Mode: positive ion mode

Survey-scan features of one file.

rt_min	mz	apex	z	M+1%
8.79	117.933	5.1e0	-	-
8.79	112.970	7.0e0	-	-
8.80	130.014	1.4e1	-	-
8.80	110.520	6.5e0	-	-
8.81	115.969	1.3e1	-	-
8.83	102.026	1.4e1	-	-
8.83	286.895	6.1e0	-	-
8.85	126.975	6.1e0	-	-
8.85	102.044	7.1e0	-	-
8.86	112.521	1.8e1	-	-
8.88	100.512	2.4e1	-	-
8.88	284.917	9.1e0	-	-
8.89	130.971	9.2e1	-	-
8.90	129.035	4.1e0	-	-
8.90	100.032	3.0e0	-	-
8.90	182.986	4.0e1	-	-
8.91	102.510	8.1e0	-	-
8.93	102.036	1.9e1	-	-
8.95	141.966	6.6e1	-	-
8.95	204.970	6.1e0	-	-
8.95	142.963	7.0e0	-	-
8.95	114.074	4.1e0	-	-
8.96	100.507	1.9e1	-	-
8.96	102.024	1.7e1	-	-
8.96	145.952	1.5e1	-	-
8.97	140.992	1.5e1	-	-
8.98	130.973	8.9e1	-	-
8.98	111.523	3.5e1	-	-
8.98	155.981	8.1e0	-	-
8.99	101.074	1.7e1	-	-
9.01	100.512	2.4e1	-	-
9.01	147.958	7.1e0	-	-
9.01	140.955	9.1e0	-	-
9.02	184.993	4.7e1	-	-
9.02	143.972	2.5e1	-	-
9.02	114.976	1.2e1	-	-
9.03	121.069	3.1e1	-	-
9.03	303.907	1.0e1	-	-
9.06	433.251	2.9e1	-	-
9.06	171.997	2.2e1	-	-
9.08	102.018	7.1e0	-	-
9.11	121.064	2.2e1	-	-
9.11	147.959	7.1e0	-	-
9.12	236.949	1.9e1	-	-
9.12	275.885	1.2e1	-	-
9.12	102.041	6.1e0	-	-
9.12	184.989	4.3e1	-	-
9.12	129.044	1.1e1	-	-
9.13	101.054	8.9e0	-	-
9.13	470.250	6.1e0	-	-
9.14	156.974	2.8e1	-	-
9.14	143.951	1.2e1	-	-
9.15	121.068	3.6e1	-	-
9.15	114.965	6.9e0	-	-
9.17	145.951	1.2e1	-	-
9.17	128.957	4.2e1	-	-
9.17	165.993	1.2e1	-	-
9.18	410.171	8.0e1	-	-
9.18	241.879	2.0e1	-	-
9.18	115.966	1.2e1	-	-
9.18	440.130	5.5e0	-	-
9.19	105.075	3.7e1	-	-
9.19	144.997	8.1e0	-	-
9.20	111.523	3.4e1	-	-
9.21	122.075	3.1e0	-	-
9.22	419.236	6.0e1	-	-
9.23	130.971	9.2e1	-	-
9.23	114.977	8.1e0	-	-
9.24	158.008	3.1e1	-	-
9.24	199.023	3.0e0	-	-
9.25	143.964	2.3e1	-	-
9.25	102.033	9.1e0	-	-
9.27	111.519	2.6e1	-	-
9.29	100.510	2.7e1	-	-
9.30	172.979	2.3e1	-	-
9.31	139.985	2.0e1	-	-
9.31	145.947	1.8e1	-	-
9.31	100.013	1.6e1	-	-
9.31	101.069	1.5e1	-	-
9.31	148.959	5.1e0	-	-
9.32	114.977	6.1e0	-	-
9.34	184.992	5.4e1	-	-
9.34	126.961	6.1e0	-	-
9.34	141.962	6.0e1	-	-
9.35	113.964	3.3e1	-	-
9.36	113.023	2.1e1	-	-
9.37	101.074	1.8e1	-	-
9.38	303.910	1.3e1	-	-
9.39	102.012	7.1e0	-	-
9.40	139.017	1.4e1	-	-
9.40	101.084	8.4e0	-	-
9.41	113.016	1.1e1	-	-
9.41	304.889	1.0e1	-	-
9.42	110.022	6.3e1	-	-
9.42	128.956	3.8e1	-	-
9.42	282.925	1.1e1	-	-
9.43	141.966	7.6e1	-	-
9.43	111.526	3.4e1	-	-
9.43	190.991	5.1e0	-	-
9.44	159.969	1.8e1	-	-
